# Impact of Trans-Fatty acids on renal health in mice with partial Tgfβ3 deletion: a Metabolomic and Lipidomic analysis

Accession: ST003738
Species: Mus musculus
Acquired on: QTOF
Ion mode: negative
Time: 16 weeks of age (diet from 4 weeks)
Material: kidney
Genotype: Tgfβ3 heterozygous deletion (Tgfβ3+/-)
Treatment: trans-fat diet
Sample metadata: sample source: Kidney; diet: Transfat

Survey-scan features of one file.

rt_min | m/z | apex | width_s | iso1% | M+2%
1.73 | 292.981 | 9.0e2 | 45 | - | -
1.75 | 236.952 | 1.0e3 | 67 | - | -
1.76 | 319.228 | 1.4e3 | 14 | - | -
1.80 | 379.157 | 2.4e3 | 7 | 23 | -
1.80 | 197.028 | 2.3e3 | 12 | - | -
1.80 | 573.331 | 1.4e3 | 7 | 37 | -
1.80 | 396.146 | 9.4e2 | 6 | - | -
1.81 | 529.306 | 2.3e3 | 7 | 34 | -
1.81 | 248.583 | 9.9e2 | 26 | - | -
1.86 | 281.249 | 1.3e3 | 11 | - | -
1.86 | 442.166 | 1.1e3 | 12 | - | -
1.93 | 352.856 | 1.3e3 | 63 | - | -
1.95 | 459.275 | 1.3e3 | 7 | 40 | -
1.96 | 619.289 | 1.5e3 | 7 | 43 | -
1.98 | 378.158 | 8.6e2 | 5 | - | -
2.00 | 361.167 | 1.3e3 | 7 | - | -
2.01 | 421.227 | 2.9e3 | 7 | 24 | -
2.05 | 291.200 | 1.7e3 | 9 | - | -
2.05 | 120.938 | 1.1e3 | 38 | - | -
2.06 | 481.257 | 1.2e3 | 13 | - | -
2.06 | 158.893 | 8.9e2 | 13 | - | -
2.08 | 386.237 | 1.9e3 | 8 | 35 | -
2.10 | 531.273 | 3.4e3 | 11 | 29 | -
2.10 | 555.272 | 2.1e3 | 9 | 27 | -
2.10 | 180.917 | 1.6e3 | 136 | - | -
2.10 | 411.241 | 1.1e3 | 4 | - | -
2.10 | 657.369 | 9.7e2 | 6 | - | -
2.11 | 410.237 | 2.1e3 | 7 | - | -
2.11 | 410.163 | 1.2e3 | 9 | - | -
2.11 | 269.212 | 1.1e3 | 14 | - | -
2.13 | 393.172 | 3.4e3 | 7 | 24 | -
2.13 | 450.263 | 1.7e3 | 13 | - | -
2.13 | 352.859 | 9.4e2 | 13 | - | -
2.15 | 327.234 | 1.4e3 | 17 | - | -
2.18 | 299.259 | 3.1e3 | 7 | 19 | -
2.18 | 160.893 | 1.4e3 | 18 | - | -
2.20 | 279.233 | 2.2e3 | 26 | 24 | -
2.20 | 193.031 | 9.8e2 | 65 | - | -
2.20 | 225.005 | 9.8e2 | 15 | - | -
2.23 | 538.316 | 3.3e3 | 19 | 28 | -
2.25 | 430.006 | 1.6e3 | 207 | - | -
2.25 | 529.311 | 1.1e3 | 8 | - | -
2.26 | 656.318 | 1.0e3 | 8 | - | -
2.28 | 362.238 | 3.0e3 | 7 | 32 | -
2.28 | 180.899 | 1.2e3 | 83 | - | -
2.31 | 592.265 | 1.4e3 | 7 | - | -
2.33 | 403.195 | 9.4e2 | 11 | - | -
2.35 | 568.266 | 3.8e3 | 9 | 28 | -
2.35 | 520.386 | 1.3e3 | 6 | - | -
2.35 | 571.289 | 1.2e3 | 10 | - | -
2.35 | 599.195 | 9.2e2 | 11 | - | -
2.35 | 196.038 | 8.9e2 | 6 | - | -
2.35 | 297.048 | 8.7e2 | 24 | - | -
2.36 | 600.202 | 1.6e3 | 8 | 33 | -
2.36 | 645.200 | 1.4e3 | 7 | 44 | -
2.36 | 598.253 | 1.3e3 | 9 | - | -
2.36 | 144.897 | 1.1e3 | 83 | - | -
2.38 | 295.228 | 1.0e3 | 11 | - | -
2.41 | 305.215 | 1.3e3 | 9 | - | -
2.41 | 533.288 | 1.2e3 | 8 | - | -
2.41 | 552.310 | 1.1e3 | 14 | - | -
2.43 | 340.986 | 9.2e2 | 141 | - | -
2.45 | 528.310 | 2.8e3 | 12 | - | -
2.45 | 632.318 | 1.5e3 | 15 | 48 | -
2.45 | 637.380 | 1.1e3 | 7 | 37 | -
2.46 | 310.964 | 1.3e3 | 11 | - | -
2.50 | 616.300 | 1.2e3 | 14 | 45 | -
2.53 | 557.289 | 2.8e3 | 9 | 36 | -
2.53 | 469.285 | 2.7e3 | 8 | 26 | -
2.55 | 407.188 | 2.1e3 | 8 | 24 | -
2.56 | 513.311 | 1.5e3 | 7 | 41 | -
2.56 | 271.228 | 1.1e3 | 7 | - | -
2.56 | 557.333 | 9.3e2 | 8 | - | -
2.56 | 296.992 | 8.8e2 | 73 | - | -
2.58 | 388.253 | 2.6e3 | 11 | 31 | -
2.61 | 520.267 | 2.7e3 | 10 | 24 | -
2.61 | 147.965 | 1.7e3 | 208 | - | -
2.61 | 734.143 | 9.0e2 | 15 | - | -
2.63 | 552.203 | 1.1e3 | 6 | - | -
2.65 | 415.226 | 1.2e3 | 32 | - | -
2.70 | 614.346 | 3.4e3 | 10 | 34 | -
2.70 | 206.989 | 3.1e3 | 8 | - | -
2.71 | 417.212 | 2.1e3 | 18 | 31 | -
2.73 | 592.300 | 3.6e3 | 10 | 28 | -
2.73 | 685.253 | 1.6e3 | 12 | 52 | -
2.73 | 676.305 | 1.0e3 | 12 | - | -
2.75 | 606.318 | 1.8e3 | 12 | 29 | -
2.75 | 597.304 | 1.5e3 | 10 | 37 | -
2.75 | 671.278 | 1.0e3 | 13 | - | -
2.75 | 640.256 | 9.4e2 | 12 | 49 | -
2.78 | 524.336 | 1.3e3 | 19 | - | -
2.80 | 482.315 | 9.5e2 | 14 | - | -
2.80 | 236.952 | 9.5e2 | 64 | - | -
2.80 | 543.340 | 9.2e2 | 15 | - | -
2.83 | 460.284 | 2.7e3 | 15 | 30 | -
2.83 | 447.255 | 1.1e3 | 14 | - | -
2.83 | 281.968 | 9.6e2 | 89 | - | -
2.85 | 546.192 | 1.2e3 | 7 | - | -
2.86 | 447.267 | 1.0e3 | 11 | - | -
2.88 | 235.925 | 1.5e3 | 88 | - | -
2.88 | 367.232 | 1.1e3 | 24 | - | -
2.90 | 498.192 | 2.4e3 | 8 | 32 | -
2.90 | 423.275 | 1.5e3 | 8 | - | -
2.90 | 493.240 | 9.8e2 | 9 | - | -
2.91 | 522.192 | 3.8e3 | 7 | 29 | -
2.91 | 512.164 | 1.3e3 | 16 | - | -
2.91 | 557.303 | 1.0e3 | 11 | - | -
2.93 | 528.308 | 1.4e3 | 10 | - | -
2.93 | 146.957 | 9.4e2 | 7 | - | -
2.95 | 578.218 | 1.5e3 | 15 | 45 | -
2.96 | 546.282 | 3.8e3 | 14 | 27 | -
2.96 | 623.217 | 1.5e3 | 13 | 33 | -
2.96 | 297.244 | 1.4e3 | 12 | - | -
2.98 | 269.213 | 1.2e3 | 12 | - | -
3.00 | 391.226 | 3.6e3 | 11 | 22 | -
3.00 | 576.267 | 1.4e3 | 12 | 42 | -
3.00 | 363.178 | 1.1e3 | 9 | - | -
3.00 | 616.359 | 9.1e2 | 11 | - | -
3.01 | 271.228 | 2.8e3 | 15 | - | -
3.01 | 406.263 | 9.7e2 | 8 | - | -
3.05 | 339.988 | 1.7e3 | 473 | - | -
3.05 | 738.313 | 1.3e3 | 8 | 68 | -
3.05 | 753.387 | 1.0e3 | 8 | - | -
3.06 | 239.904 | 1.2e3 | 98 | - | -
3.06 | 409.237 | 1.0e3 | 25 | - | -
3.06 | 488.163 | 9.3e2 | 17 | - | -
3.08 | 381.235 | 1.1e3 | 32 | - | -
3.11 | 632.332 | 8.6e2 | 21 | - | -
3.16 | 119.947 | 9.0e2 | 6 | - | -
3.18 | 528.309 | 1.9e3 | 8 | - | -
3.18 | 618.314 | 1.2e3 | 19 | - | -
3.18 | 331.028 | 1.2e3 | 145 | - | -
3.18 | 186.936 | 1.2e3 | 113 | - | -
3.20 | 504.271 | 1.1e3 | 8 | - | -
3.21 | 534.021 | 1.2e3 | 149 | - | -
3.23 | 634.334 | 1.8e3 | 22 | 42 | -
3.23 | 551.086 | 9.5e2 | 250 | - | -
3.23 | 445.239 | 9.4e2 | 7 | - | -
3.25 | 474.193 | 2.4e3 | 8 | 39 | -
3.25 | 295.993 | 1.3e3 | 100 | - | -
3.25 | 464.163 | 1.1e3 | 6 | - | -
3.26 | 438.298 | 1.9e3 | 10 | 35 | -
3.28 | 365.237 | 2.3e3 | 9 | - | -
3.28 | 148.901 | 1.2e3 | 26 | - | -
3.28 | 248.965 | 9.2e2 | 23 | - | -
3.28 | 390.269 | 8.8e2 | 8 | - | -
3.31 | 225.917 | 1.1e3 | 85 | - | -
3.35 | 256.934 | 1.2e3 | 158 | - | -
3.35 | 524.207 | 9.9e2 | 8 | - | -
3.35 | 194.923 | 9.1e2 | 63 | - | -
3.35 | 554.346 | 9.0e2 | 15 | - | -
3.36 | 209.929 | 9.3e2 | 182 | - | -
3.36 | 311.962 | 9.0e2 | 205 | - | -
3.38 | 711.417 | 3.1e3 | 10 | 39 | -
3.41 | 221.025 | 1.1e3 | 28 | - | -
3.43 | 474.192 | 2.2e3 | 9 | 39 | -
3.43 | 297.244 | 2.1e3 | 19 | 26 | -
3.43 | 667.307 | 1.1e3 | 11 | - | -
3.43 | 255.941 | 8.8e2 | 48 | - | -
3.46 | 417.241 | 2.7e3 | 19 | - | -
3.46 | 295.228 | 1.6e3 | 14 | - | -
3.48 | 409.263 | 1.5e3 | 9 | - | -
3.48 | 131.897 | 9.0e2 | 59 | - | -
3.51 | 466.330 | 1.7e3 | 19 | 41 | -
3.51 | 225.005 | 1.2e3 | 124 | - | -
3.51 | 418.244 | 8.8e2 | 19 | - | -
3.55 | 435.252 | 2.3e3 | 30 | - | -
3.55 | 253.217 | 2.1e3 | 16 | - | -
3.55 | 389.194 | 1.7e3 | 17 | - | -
3.55 | 185.884 | 1.3e3 | 28 | - | -
3.55 | 600.386 | 9.5e2 | 14 | - | -
3.55 | 592.201 | 8.8e2 | 16 | - | -
3.56 | 415.192 | 1.1e3 | 20 | - | -
3.56 | 430.166 | 1.1e3 | 19 | - | -
3.56 | 444.147 | 8.7e2 | 18 | - | -
3.58 | 530.287 | 1.4e3 | 18 | - | -
3.58 | 119.010 | 9.0e2 | 9 | - | -
3.60 | 352.858 | 1.4e3 | 89 | - | -
3.65 | 492.179 | 1.9e3 | 8 | 35 | -
3.66 | 471.255 | 3.3e3 | 9 | - | -
3.66 | 445.255 | 1.8e3 | 9 | 37 | -
3.66 | 480.151 | 1.7e3 | 8 | 29 | 67
3.66 | 401.291 | 1.4e3 | 8 | - | -
3.68 | 806.216 | 2.3e3 | 16 | 65 | -
3.68 | 97.931 | 1.1e3 | 8 | - | -
3.70 | 180.899 | 1.0e3 | 36 | - | -
3.71 | 449.268 | 2.6e3 | 25 | - | -
3.73 | 511.304 | 1.7e3 | 15 | - | -
3.75 | 448.977 | 1.0e3 | 45 | - | -
3.75 | 550.351 | 9.1e2 | 22 | - | -
3.75 | 420.844 | 8.7e2 | 34 | - | -
3.76 | 146.960 | 1.2e3 | 6 | - | -
3.78 | 464.312 | 2.2e3 | 21 | 32 | -
3.78 | 352.860 | 1.2e3 | 9 | - | -
3.80 | 504.183 | 1.1e3 | 9 | - | -
3.80 | 218.868 | 1.0e3 | 57 | - | -
3.80 | 473.163 | 1.0e3 | 10 | - | -
3.81 | 395.221 | 1.9e3 | 8 | - | -
3.81 | 310.965 | 1.3e3 | 162 | - | -
3.81 | 463.210 | 1.3e3 | 10 | - | -
